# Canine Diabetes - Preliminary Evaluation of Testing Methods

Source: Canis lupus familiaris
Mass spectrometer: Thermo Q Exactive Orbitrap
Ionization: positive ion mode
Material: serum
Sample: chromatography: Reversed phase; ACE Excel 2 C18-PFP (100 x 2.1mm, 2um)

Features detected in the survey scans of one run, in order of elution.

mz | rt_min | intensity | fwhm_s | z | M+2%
154.0264 | 0.85 | 1.8e5 | 2 | - | -
235.0918 | 0.86 | 2.8e5 | 2 | - | -
217.1541 | 0.86 | 8.1e5 | 2 | 1 | -
188.1023 | 0.86 | 4.8e5 | 2 | - | -
103.0500 | 0.86 | 4.3e5 | 3 | - | -
172.9561 | 0.86 | 4.2e5 | 10 | - | -
151.0471 | 0.86 | 3.6e5 | 2 | - | -
127.1116 | 0.86 | 3.0e5 | 24 | - | -
81.5205 | 0.86 | 6.8e5 | 4 | - | -
82.0263 | 0.86 | 2.4e5 | 2 | - | -
260.1343 | 0.86 | 2.1e5 | 1 | - | -
95.0854 | 0.86 | 1.7e5 | 15 | - | -
139.5308 | 0.87 | 4.3e5 | 10 | - | -
100.0288 | 0.87 | 3.0e5 | 3 | - | -
143.5267 | 0.87 | 2.3e5 | 1 | - | -
254.1490 | 0.87 | 5.3e5 | 1 | - | -
170.0784 | 0.87 | 4.9e5 | 2 | - | -
149.9400 | 0.87 | 3.5e5 | 5 | - | -
88.0231 | 0.87 | 1.2e6 | 3 | - | -
278.0798 | 0.87 | 1.1e6 | 2 | 1 | -
189.0866 | 0.87 | 6.3e5 | 2 | - | -
102.0913 | 0.88 | 5.8e5 | 16 | - | -
106.0860 | 0.88 | 3.6e5 | 2 | - | -
85.0648 | 0.88 | 2.8e5 | 5 | - | -
81.5205 | 0.88 | 7.3e5 | 1 | - | -
183.0755 | 0.88 | 4.0e5 | 2 | - | -
138.0788 | 0.88 | 3.4e5 | 2 | - | -
104.0342 | 0.88 | 3.0e5 | 3 | - | -
99.0552 | 0.88 | 2.9e5 | 84 | - | -
170.0322 | 0.88 | 2.2e5 | 2 | - | -
153.1271 | 0.88 | 2.0e5 | 5 | - | -
207.1446 | 0.89 | 1.4e6 | 2 | 1 | -
72.0552 | 0.89 | 4.5e5 | 2 | - | -
141.1271 | 0.89 | 1.9e5 | 15 | - | -
136.0424 | 0.89 | 1.1e6 | 2 | - | -
98.0574 | 0.89 | 5.9e5 | 2 | - | -
285.1273 | 0.89 | 4.0e5 | 2 | - | -
87.0785 | 0.89 | 3.8e5 | 2 | - | -
173.1277 | 0.89 | 2.7e5 | 2 | - | -
152.1407 | 0.89 | 2.5e5 | 2 | - | -
90.0549 | 0.89 | 1.3e6 | 3 | - | -
152.0371 | 0.90 | 1.3e6 | 2 | - | -
207.1697 | 0.90 | 1.2e6 | 2 | 1 | -
216.0286 | 0.90 | 3.8e5 | 2 | - | -
254.0723 | 0.90 | 4.1e5 | 2 | - | -
120.0235 | 0.90 | 3.5e5 | 11 | - | -
139.0752 | 0.90 | 3.3e5 | 112 | - | -
245.1348 | 0.90 | 1.3e6 | 2 | - | -
267.1167 | 0.90 | 2.4e5 | 1 | - | -
274.1176 | 0.90 | 2.0e5 | 1 | - | -
231.1446 | 0.90 | 1.9e5 | 2 | - | -
268.1646 | 0.90 | 1.8e5 | 1 | - | -
81.5205 | 0.90 | 8.6e5 | 2 | - | -
213.1226 | 0.90 | 3.0e5 | 2 | - | -
269.1236 | 0.90 | 2.3e5 | 1 | - | -
143.0812 | 0.91 | 1.4e6 | 3 | 1 | -
245.1602 | 0.91 | 5.5e5 | 2 | - | -
152.0217 | 0.91 | 3.1e5 | 3 | - | -
191.1021 | 0.91 | 2.4e5 | 3 | - | -
243.0033 | 0.91 | 2.2e5 | 2 | - | -
152.5840 | 0.91 | 1.8e5 | 2 | - | -
206.0878 | 0.91 | 9.2e5 | 2 | - | -
123.5940 | 0.91 | 4.6e5 | 2 | - | -
134.5211 | 0.91 | 2.7e5 | 1 | - | -
98.5120 | 0.91 | 2.6e5 | 8 | - | -
155.0341 | 0.91 | 1.8e5 | 1 | - | -
155.0702 | 0.91 | 1.7e5 | 11 | - | -
128.5211 | 0.91 | 7.5e5 | 2 | - | -
137.5264 | 0.91 | 5.0e5 | 2 | - | -
198.0182 | 0.91 | 3.5e5 | 2 | - | -
131.0814 | 0.91 | 3.3e5 | 3 | - | -
293.2062 | 0.91 | 1.8e5 | 2 | - | -
143.0561 | 0.92 | 7.7e5 | 2 | - | -
136.5072 | 0.92 | 3.3e5 | 2 | - | -
86.0712 | 0.92 | 3.1e5 | 2 | - | -
186.0869 | 0.92 | 3.1e5 | 2 | - | -
160.0714 | 0.92 | 2.0e5 | 1 | - | -
211.0432 | 0.92 | 1.2e6 | 2 | - | -
143.5263 | 0.92 | 8.0e5 | 2 | - | -
71.0240 | 0.92 | 2.4e5 | 2 | - | -
184.0600 | 0.92 | 7.6e5 | 3 | - | -
163.1095 | 0.92 | 7.5e5 | 2 | - | -
299.1594 | 0.92 | 7.4e5 | 2 | 1 | -
160.0367 | 0.92 | 4.4e5 | 2 | - | -
122.0190 | 0.92 | 3.9e5 | 11 | - | -
173.0916 | 0.92 | 2.7e5 | 3 | - | -
186.9557 | 0.92 | 2.6e5 | 15 | - | -
148.0151 | 0.92 | 2.1e5 | 1 | - | -
139.0626 | 0.93 | 6.9e5 | 3 | - | -
140.0290 | 0.93 | 1.9e5 | 3 | - | -
323.2167 | 0.93 | 8.8e5 | 2 | 1 | -
274.0912 | 0.93 | 1.9e5 | 2 | - | -
184.0939 | 0.93 | 1.2e6 | 3 | 1 | -
185.1532 | 0.93 | 2.2e5 | 23 | - | -
132.0036 | 0.93 | 2.0e5 | 11 | - | -
158.9611 | 0.94 | 9.5e5 | 11 | - | -
70.0126 | 0.94 | 8.9e5 | 10 | - | -
146.0809 | 0.94 | 5.6e5 | 3 | - | -
97.0759 | 0.94 | 3.8e5 | 2 | - | -
111.0391 | 0.94 | 2.7e5 | 9 | - | -
200.9954 | 0.94 | 2.4e5 | 7 | - | -
108.5363 | 0.94 | 2.3e5 | 6 | - | -
168.0321 | 0.95 | 4.8e5 | 2 | - | -
210.0603 | 0.95 | 3.6e5 | 2 | - | -
143.0313 | 0.95 | 3.1e5 | 4 | - | -
166.0258 | 0.95 | 3.1e5 | 2 | - | -
115.0753 | 0.95 | 7.4e5 | 91 | - | -
127.0500 | 0.95 | 1.4e6 | 2 | 1 | -
126.0218 | 0.95 | 2.0e5 | 3 | - | -
132.0655 | 0.96 | 7.6e5 | 5 | - | -
197.0893 | 0.96 | 5.9e5 | 2 | - | -
112.0756 | 0.96 | 4.9e5 | 3 | 1 | -
129.1019 | 0.96 | 2.2e5 | 2 | - | -
70.0649 | 0.96 | 2.0e5 | 3 | - | -
162.0546 | 0.96 | 1.7e5 | 1 | - | -
176.1038 | 0.96 | 1.8e5 | 3 | - | -
128.0705 | 0.96 | 1.0e6 | 3 | - | -
214.1292 | 0.96 | 7.5e5 | 2 | 1 | -
201.0614 | 0.97 | 3.1e5 | 2 | - | -
150.0314 | 0.97 | 2.5e5 | 2 | - | -
205.0015 | 0.97 | 3.0e5 | 4 | - | -
104.0341 | 0.97 | 2.4e5 | 4 | - | -
184.0713 | 0.98 | 5.5e5 | 2 | - | -
109.5204 | 0.98 | 5.0e5 | 4 | - | -
118.5256 | 0.98 | 4.0e5 | 4 | - | -
190.0818 | 0.98 | 2.8e5 | 2 | - | -
139.9819 | 0.98 | 7.4e5 | 10 | - | -
100.0327 | 0.98 | 3.1e5 | 6 | - | -
185.0415 | 0.98 | 3.0e5 | 2 | - | -
282.1177 | 0.98 | 1.8e5 | 2 | - | -
103.0389 | 0.99 | 1.1e6 | 3 | 1 | -
257.1601 | 0.99 | 8.7e5 | 4 | - | -
150.0139 | 0.99 | 3.7e5 | 10 | - | -
231.0107 | 0.99 | 2.7e5 | 8 | - | -
130.5258 | 0.99 | 2.1e5 | 3 | - | -
162.9970 | 0.99 | 2.0e5 | 6 | - | -
158.0026 | 0.99 | 4.3e5 | 19 | - | -
204.0433 | 0.99 | 2.0e5 | 2 | - | -
156.0404 | 0.99 | 3.0e5 | 4 | - | -
176.9715 | 0.99 | 2.4e5 | 10 | - | -
346.2442 | 0.99 | 2.2e5 | 2 | - | -
130.0078 | 1.00 | 2.8e5 | 11 | - | -
177.0414 | 1.00 | 2.6e5 | 1 | - | -
247.2010 | 1.00 | 1.9e5 | 2 | - | -
159.0761 | 1.00 | 5.2e5 | 2 | - | -
284.9811 | 1.00 | 2.1e5 | 4 | - | -
185.0301 | 1.01 | 5.7e5 | 2 | - | -
141.0908 | 1.01 | 4.7e5 | 24 | 1 | -
84.0802 | 1.01 | 3.5e5 | 3 | - | -
89.0345 | 1.01 | 3.2e5 | 309 | - | -
259.0045 | 1.01 | 1.4e6 | 2 | 1 | 11
148.5350 | 1.01 | 3.7e5 | 3 | - | -
219.1699 | 1.01 | 3.2e5 | 3 | - | -
179.0480 | 1.01 | 9.5e5 | 2 | 1 | 7
215.1130 | 1.01 | 4.5e5 | 2 | - | -
145.5195 | 1.01 | 3.6e5 | 3 | - | -
201.0298 | 1.01 | 3.1e5 | 3 | - | -
276.0313 | 1.01 | 2.3e5 | 2 | - | -
126.0255 | 1.02 | 6.6e5 | 3 | - | -
473.1171 | 1.02 | 6.6e5 | 3 | 1 | -
115.0390 | 1.02 | 3.7e5 | 155 | - | -
443.0821 | 1.02 | 2.3e5 | 2 | - | -
117.0199 | 1.02 | 2.3e5 | 4 | - | -
433.1283 | 1.02 | 2.2e5 | 2 | - | -
261.0367 | 1.02 | 1.8e5 | 3 | - | -
130.0861 | 1.02 | 6.6e5 | 3 | - | -
138.0352 | 1.02 | 3.4e5 | 4 | - | -
442.0758 | 1.02 | 3.1e5 | 2 | - | -
255.1174 | 1.02 | 2.5e5 | 3 | - | -
408.1378 | 1.02 | 1.1e6 | 2 | 2 | -
142.0472 | 1.02 | 4.5e5 | 3 | - | -
109.0284 | 1.02 | 4.3e5 | 2 | - | -
182.0574 | 1.02 | 3.9e5 | 4 | - | -
229.1290 | 1.02 | 3.4e5 | 2 | - | -
413.1223 | 1.02 | 3.1e5 | 2 | 1 | -
154.5247 | 1.02 | 3.0e5 | 3 | - | -
416.1237 | 1.02 | 2.8e5 | 1 | 2 | -
138.5502 | 1.02 | 2.8e5 | 3 | - | -
223.0461 | 1.02 | 2.6e5 | 3 | - | -
325.1113 | 1.02 | 2.0e5 | 2 | - | -
97.0284 | 1.03 | 1.4e6 | 3 | 1 | -
147.0403 | 1.03 | 1.3e6 | 3 | - | -
155.5438 | 1.03 | 1.2e6 | 3 | - | -
206.0324 | 1.03 | 5.8e5 | 3 | 2 | -
233.0418 | 1.03 | 4.7e5 | 3 | - | -
138.5117 | 1.03 | 2.9e5 | 3 | - | -
216.0556 | 1.03 | 2.6e5 | 2 | - | -
239.0497 | 1.03 | 2.5e5 | 3 | - | -
303.1096 | 1.03 | 2.4e5 | 2 | 2 | -
204.0862 | 1.03 | 2.2e5 | 3 | - | -
135.0307 | 1.03 | 1.4e6 | 3 | - | -
206.0705 | 1.03 | 3.5e5 | 2 | 2 | -
412.1502 | 1.03 | 2.6e5 | 2 | 1 | -
266.0132 | 1.03 | 2.3e5 | 3 | 1 | -
189.1229 | 1.04 | 7.2e5 | 2 | 1 | -
144.0657 | 1.04 | 3.7e5 | 4 | - | -
128.0705 | 1.04 | 9.7e5 | 2 | 1 | -
173.1645 | 1.04 | 6.0e5 | 2 | 1 | -
240.1436 | 1.04 | 4.1e5 | 2 | - | -
125.0708 | 1.04 | 4.0e5 | 3 | - | -
184.0307 | 1.04 | 3.0e5 | 2 | 2 | -
276.1185 | 1.04 | 2.1e5 | 2 | - | -
184.0577 | 1.04 | 2.0e5 | 2 | - | -
136.0481 | 1.04 | 6.1e5 | 7 | - | -
128.0340 | 1.04 | 4.0e5 | 3 | - | -
132.1018 | 1.04 | 2.1e5 | 3 | - | -
146.0445 | 1.05 | 1.1e6 | 3 | 1 | -
180.0688 | 1.05 | 4.0e5 | 3 | - | -
192.1226 | 1.05 | 3.6e5 | 2 | - | -
138.5995 | 1.05 | 3.2e5 | 2 | - | -
200.0970 | 1.05 | 2.0e5 | 2 | 2 | -
157.0105 | 1.05 | 1.8e5 | 2 | - | -
176.0333 | 1.05 | 2.0e5 | 2 | - | -
116.5100 | 1.06 | 2.5e5 | 2 | - | -
226.1186 | 1.06 | 2.0e5 | 2 | - | -
148.0601 | 1.06 | 9.3e5 | 2 | 1 | -
106.0499 | 1.06 | 2.3e5 | 2 | - | -
129.0258 | 1.07 | 8.2e5 | 2 | - | -
117.5180 | 1.07 | 4.2e5 | 2 | - | -
295.0951 | 1.07 | 3.8e5 | 3 | 1 | -
175.0709 | 1.07 | 9.5e5 | 2 | 1 | -
128.0191 | 1.07 | 3.7e5 | 4 | - | -
126.0661 | 1.08 | 9.6e5 | 2 | - | -
226.1096 | 1.08 | 3.7e5 | 1 | - | -
176.1277 | 1.08 | 1.0e6 | 2 | 1 | -
230.0953 | 1.08 | 1.7e5 | 2 | - | -
249.1071 | 1.09 | 3.4e5 | 2 | - | -
292.1497 | 1.09 | 2.3e5 | 1 | - | -
298.1311 | 1.09 | 1.4e6 | 2 | 1 | -
131.1175 | 1.09 | 8.5e5 | 2 | - | -
131.9297 | 1.09 | 2.2e5 | 4 | - | -
197.0528 | 1.09 | 4.4e5 | 6 | - | -
202.0382 | 1.10 | 9.4e5 | 2 | - | -
160.0424 | 1.10 | 2.8e5 | 2 | - | -
116.0526 | 1.10 | 2.2e5 | 12 | - | -
81.5206 | 1.10 | 9.2e5 | 7 | - | -
203.0518 | 1.10 | 7.5e5 | 3 | - | -
220.0487 | 1.10 | 3.0e5 | 2 | - | -
259.1643 | 1.10 | 2.4e5 | 2 | - | -
245.1601 | 1.10 | 1.9e5 | 2 | - | -
390.1895 | 1.10 | 6.1e5 | 2 | - | -
162.0500 | 1.10 | 5.6e5 | 3 | - | -
100.0752 | 1.10 | 4.7e5 | 2 | - | -
319.1169 | 1.10 | 4.6e5 | 2 | - | -
273.1111 | 1.10 | 2.9e5 | 2 | - | -
73.0778 | 1.10 | 2.5e5 | 2 | - | -
162.0755 | 1.10 | 2.4e5 | 3 | - | -
235.1646 | 1.10 | 4.1e5 | 2 | - | -
218.0103 | 1.10 | 3.9e5 | 3 | - | -
336.1385 | 1.11 | 1.8e5 | 2 | - | -
146.0921 | 1.11 | 4.5e5 | 2 | - | -
88.0869 | 1.11 | 2.0e5 | 2 | - | -
87.0441 | 1.11 | 5.3e5 | 28 | - | -
174.1122 | 1.11 | 3.5e5 | 2 | - | -
168.0763 | 1.12 | 7.6e5 | 2 | - | -
169.0851 | 1.12 | 1.9e5 | 2 | - | -
205.0015 | 1.12 | 3.9e5 | 2 | - | -
255.0965 | 1.12 | 2.6e5 | 2 | - | -
109.5206 | 1.12 | 6.9e5 | 2 | - | -
195.0871 | 1.12 | 3.6e5 | 2 | - | -
118.5255 | 1.12 | 3.5e5 | 2 | - | -
204.0435 | 1.12 | 2.2e5 | 2 | - | -
143.0315 | 1.12 | 2.1e5 | 2 | - | -
231.0969 | 1.12 | 2.0e5 | 1 | - | -
217.1177 | 1.13 | 9.8e5 | 2 | 1 | -
121.0275 | 1.13 | 2.3e5 | 2 | - | -
127.1116 | 1.13 | 2.2e5 | 81 | - | -
160.0964 | 1.13 | 9.6e5 | 2 | 1 | -
126.9982 | 1.13 | 2.2e5 | 8 | - | -
129.1019 | 1.14 | 8.7e5 | 2 | 1 | -
99.0031 | 1.14 | 1.8e5 | 8 | - | -
153.0655 | 1.14 | 3.9e5 | 2 | - | -
116.9665 | 1.14 | 3.2e5 | 8 | - | -
148.0602 | 1.14 | 2.2e5 | 2 | - | -
242.1128 | 1.15 | 3.2e5 | 2 | - | -
260.1233 | 1.15 | 2.3e5 | 2 | - | -
120.0766 | 1.15 | 1.8e5 | 24 | - | -
104.0705 | 1.15 | 1.0e6 | 2 | 1 | -
126.0521 | 1.15 | 4.7e5 | 2 | - | -
176.1026 | 1.16 | 6.7e5 | 2 | 1 | -
124.5257 | 1.16 | 3.7e5 | 2 | - | -
140.0234 | 1.16 | 2.2e5 | 1 | - | -
151.0598 | 1.17 | 1.4e6 | 2 | 1 | -
128.0705 | 1.17 | 7.3e5 | 3 | 1 | -
133.0495 | 1.17 | 7.3e5 | 2 | - | -
142.0861 | 1.17 | 3.8e5 | 2 | - | -
168.0863 | 1.17 | 2.8e5 | 2 | - | -
173.0917 | 1.17 | 2.5e5 | 2 | - | -
160.0601 | 1.17 | 1.8e5 | 2 | - | -
140.0317 | 1.17 | 7.3e5 | 2 | - | -
188.0914 | 1.17 | 5.5e5 | 1 | - | -
110.0123 | 1.17 | 5.2e5 | 3 | - | -
100.0391 | 1.17 | 3.6e5 | 28 | - | -
190.9632 | 1.17 | 3.3e5 | 4 | - | -
219.0170 | 1.17 | 3.1e5 | 4 | - | -
152.0692 | 1.17 | 3.0e5 | 3 | - | -
161.0376 | 1.17 | 2.7e5 | 2 | - | -
149.9401 | 1.17 | 1.9e5 | 38 | - | -
74.0235 | 1.17 | 1.3e6 | 2 | - | -
94.5151 | 1.17 | 1.1e6 | 4 | - | -
170.0784 | 1.17 | 1.1e6 | 2 | - | -
139.5309 | 1.17 | 6.6e5 | 4 | - | -
203.1133 | 1.17 | 6.3e5 | 2 | - | -
255.1080 | 1.17 | 5.4e5 | 2 | 1 | -
128.9857 | 1.17 | 5.0e5 | 4 | - | -
155.0282 | 1.17 | 4.2e5 | 3 | - | -
76.0393 | 1.17 | 3.8e5 | 2 | - | -
187.1073 | 1.17 | 3.6e5 | 3 | - | -
205.1178 | 1.17 | 3.2e5 | 3 | - | -
119.5193 | 1.17 | 2.8e5 | 3 | - | -
265.0224 | 1.17 | 2.8e5 | 4 | - | -
131.0273 | 1.17 | 2.6e5 | 3 | - | -
201.0066 | 1.17 | 1.8e5 | 4 | - | -
174.0757 | 1.17 | 1.8e5 | 3 | - | -
146.9962 | 1.18 | 5.2e5 | 4 | - | -
110.9752 | 1.18 | 2.2e5 | 4 | - | -
181.0082 | 1.18 | 2.2e5 | 4 | - | -
112.5257 | 1.18 | 4.2e5 | 4 | - | -
179.0126 | 1.18 | 2.2e5 | 5 | - | -
144.9919 | 1.18 | 1.7e5 | 24 | - | -
177.0241 | 1.19 | 2.6e5 | 4 | - | -
132.0767 | 1.19 | 2.4e5 | 7 | - | -
97.9913 | 1.19 | 1.9e5 | 11 | - | -
216.0175 | 1.19 | 6.4e5 | 4 | - | -
242.9972 | 1.19 | 3.4e5 | 4 | - | -
85.5096 | 1.19 | 3.0e5 | 4 | - | -
275.0080 | 1.19 | 2.6e5 | 3 | - | -
159.0135 | 1.19 | 2.1e5 | 4 | - | -
198.0968 | 1.19 | 1.8e5 | 13 | - | -
194.0400 | 1.19 | 1.8e5 | 4 | - | -
233.9815 | 1.20 | 1.3e6 | 3 | 1 | -
170.0121 | 1.20 | 1.2e6 | 4 | 1 | -
315.0181 | 1.20 | 8.6e5 | 3 | 1 | 9
124.0337 | 1.20 | 3.3e5 | 4 | - | -
126.5363 | 1.20 | 3.1e5 | 4 | - | -
225.0343 | 1.20 | 2.6e5 | 4 | - | -
265.0845 | 1.20 | 2.5e5 | 3 | - | -
104.0220 | 1.20 | 2.4e5 | 4 | - | -
237.0275 | 1.20 | 2.2e5 | 3 | - | -
251.0335 | 1.20 | 2.0e5 | 3 | - | -
111.0202 | 1.20 | 2.0e5 | 4 | - | -
106.5247 | 1.20 | 1.9e5 | 4 | - | -
131.9740 | 1.20 | 1.8e5 | 24 | - | -
211.0385 | 1.20 | 1.7e5 | 4 | - | -
188.0226 | 1.20 | 1.2e6 | 4 | 1 | -
176.0294 | 1.20 | 9.2e5 | 4 | - | -
152.0016 | 1.20 | 7.0e5 | 4 | - | -
115.5301 | 1.20 | 6.4e5 | 4 | - | -
153.0135 | 1.20 | 6.2e5 | 4 | - | -
90.0550 | 1.20 | 5.4e5 | 4 | - | -
165.0068 | 1.20 | 4.5e5 | 4 | - | -
99.5122 | 1.20 | 3.9e5 | 4 | - | -
178.1182 | 1.20 | 2.4e5 | 2 | - | -
185.9840 | 1.20 | 1.8e5 | 4 | - | -
98.5120 | 1.20 | 1.0e6 | 4 | - | -
98.9841 | 1.20 | 3.7e5 | 81 | - | -
171.0241 | 1.20 | 1.9e5 | 4 | - | -
280.1384 | 1.21 | 1.3e6 | 2 | 1 | -
134.1174 | 1.21 | 1.0e6 | 3 | 1 | -
132.1017 | 1.21 | 9.0e5 | 2 | 1 | -
256.0920 | 1.21 | 5.1e5 | 2 | 1 | -
150.0216 | 1.21 | 2.5e5 | 2 | - | -
244.1107 | 1.21 | 2.2e5 | 2 | - | -
219.0970 | 1.21 | 8.6e5 | 2 | 1 | -
311.0898 | 1.21 | 8.2e5 | 2 | 1 | -
113.9636 | 1.21 | 6.9e5 | 67 | - | -
156.1017 | 1.21 | 4.4e5 | 2 | - | -
156.0765 | 1.21 | 4.2e5 | 2 | - | -
143.0814 | 1.21 | 3.0e5 | 4 | - | -
172.9564 | 1.21 | 2.5e5 | 25 | - | -
141.0908 | 1.22 | 3.6e5 | 192 | - | -
174.0338 | 1.22 | 1.8e5 | 5 | - | -
124.0393 | 1.22 | 7.2e5 | 2 | 1 | -
142.0861 | 1.22 | 3.5e5 | 3 | - | -
170.9765 | 1.22 | 2.1e5 | 2 | - | -
230.9820 | 1.22 | 1.9e5 | 5 | - | -
202.0503 | 1.23 | 2.8e5 | 3 | - | -
157.0968 | 1.23 | 1.9e5 | 2 | - | -
88.0393 | 1.24 | 8.7e5 | 3 | - | -
171.0761 | 1.24 | 5.2e5 | 3 | 1 | -
159.0761 | 1.24 | 3.7e5 | 3 | - | -
186.0982 | 1.24 | 1.8e5 | 2 | - | -
155.0812 | 1.25 | 5.7e5 | 2 | 1 | -
212.1388 | 1.25 | 3.1e5 | 2 | - | -
172.0601 | 1.26 | 2.8e5 | 3 | - | -
211.0684 | 1.26 | 6.4e5 | 3 | 1 | -
134.5337 | 1.27 | 2.3e5 | 3 | - | -
279.1180 | 1.27 | 2.0e5 | 3 | - | -
148.0425 | 1.27 | 9.1e5 | 4 | - | -
86.0600 | 1.28 | 3.6e5 | 11 | - | -
259.0918 | 1.28 | 3.2e5 | 2 | 1 | -
219.1334 | 1.28 | 1.8e5 | 3 | - | -
115.0501 | 1.28 | 1.1e6 | 3 | - | -
167.0125 | 1.28 | 7.5e5 | 54 | - | -
158.1174 | 1.28 | 3.5e5 | 3 | 1 | -
194.0479 | 1.29 | 3.0e5 | 3 | - | -
110.0600 | 1.30 | 3.4e5 | 4 | - | -
102.0338 | 1.30 | 1.1e6 | 17 | - | -
202.0504 | 1.30 | 3.0e5 | 2 | - | -
92.5223 | 1.30 | 2.4e5 | 18 | - | -
